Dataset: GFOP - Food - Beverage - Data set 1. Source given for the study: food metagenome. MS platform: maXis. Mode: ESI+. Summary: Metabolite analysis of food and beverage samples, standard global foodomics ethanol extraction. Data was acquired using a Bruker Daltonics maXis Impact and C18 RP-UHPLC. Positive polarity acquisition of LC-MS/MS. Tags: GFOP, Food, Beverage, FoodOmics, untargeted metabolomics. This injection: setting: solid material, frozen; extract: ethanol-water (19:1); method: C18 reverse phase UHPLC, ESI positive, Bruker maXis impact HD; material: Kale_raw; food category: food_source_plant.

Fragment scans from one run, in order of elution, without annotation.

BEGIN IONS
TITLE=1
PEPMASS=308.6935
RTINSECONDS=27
84.082 4
129.102 6
146.061 100
147.065 12
148.075 9
157.096 6
177.136 4
180.065 6
199.119 12
216.149 5
250.174 5
263.100 4
END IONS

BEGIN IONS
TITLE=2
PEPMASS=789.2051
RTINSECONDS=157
303.048 100
304.055 21
465.104 34
466.110 11
END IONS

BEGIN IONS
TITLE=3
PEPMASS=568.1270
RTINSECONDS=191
163.040 100
164.044 13
219.020 7
237.026 7
287.056 16
307.082 6
361.024 19
363.061 8
379.036 20
381.067 11
399.064 5
403.035 14
406.072 4
487.055 7
END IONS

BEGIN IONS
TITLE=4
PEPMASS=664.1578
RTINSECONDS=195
97.027 5
145.051 6
145.077 21
175.037 6
177.054 11
183.151 5
207.067 27
211.143 6
287.055 31
288.062 6
341.115 14
456.212 7
471.097 9
501.184 6
539.101 6
540.007 5
548.276 19
549.276 6
622.031 100
623.018 5
633.154 6
661.356 5
END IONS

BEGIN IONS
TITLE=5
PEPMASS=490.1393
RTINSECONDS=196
131.050 18
137.060 32
147.042 22
161.062 29
175.042 44
201.124 26
207.065 52
208.069 16
229.118 20
261.143 24
277.084 18
287.056 100
323.097 18
488.199 18
END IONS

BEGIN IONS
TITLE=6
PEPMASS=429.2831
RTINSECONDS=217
86.096 25
115.088 4
142.086 3
144.102 17
145.105 4
156.114 7
158.093 5
161.130 4
186.125 60
187.126 6
203.153 7
209.129 4
227.140 4
253.165 3
257.191 3
299.208 22
300.215 5
316.240 5
370.238 3
387.261 5
429.283 100
END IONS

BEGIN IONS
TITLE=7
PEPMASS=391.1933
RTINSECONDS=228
120.080 10
200.141 5
209.158 9
227.169 5
229.144 6
391.193 100
END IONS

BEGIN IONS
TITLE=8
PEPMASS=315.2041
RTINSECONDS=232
86.097 5
105.034 34
106.035 5
136.074 9
149.060 100
150.061 19
255.103 6
END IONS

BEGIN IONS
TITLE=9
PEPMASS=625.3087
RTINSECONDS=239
477.988 5
540.006 12
622.029 100
623.032 24
END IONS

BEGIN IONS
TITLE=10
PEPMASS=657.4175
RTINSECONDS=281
72.083 9
86.098 11
199.181 14
201.125 6
213.160 9
215.104 5
217.155 9
227.177 14
229.119 70
230.121 6
300.193 8
328.186 100
329.190 17
342.205 11
396.242 7
413.278 8
441.273 30
442.273 8
455.286 6
526.359 6
554.357 11
555.359 4
END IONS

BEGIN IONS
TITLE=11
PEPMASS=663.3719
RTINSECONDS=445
307.222 5
337.106 5
413.180 5
491.259 17
492.265 8
622.031 30
663.371 100
END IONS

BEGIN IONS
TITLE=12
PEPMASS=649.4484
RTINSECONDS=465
337.104 47
338.108 8
649.452 100
END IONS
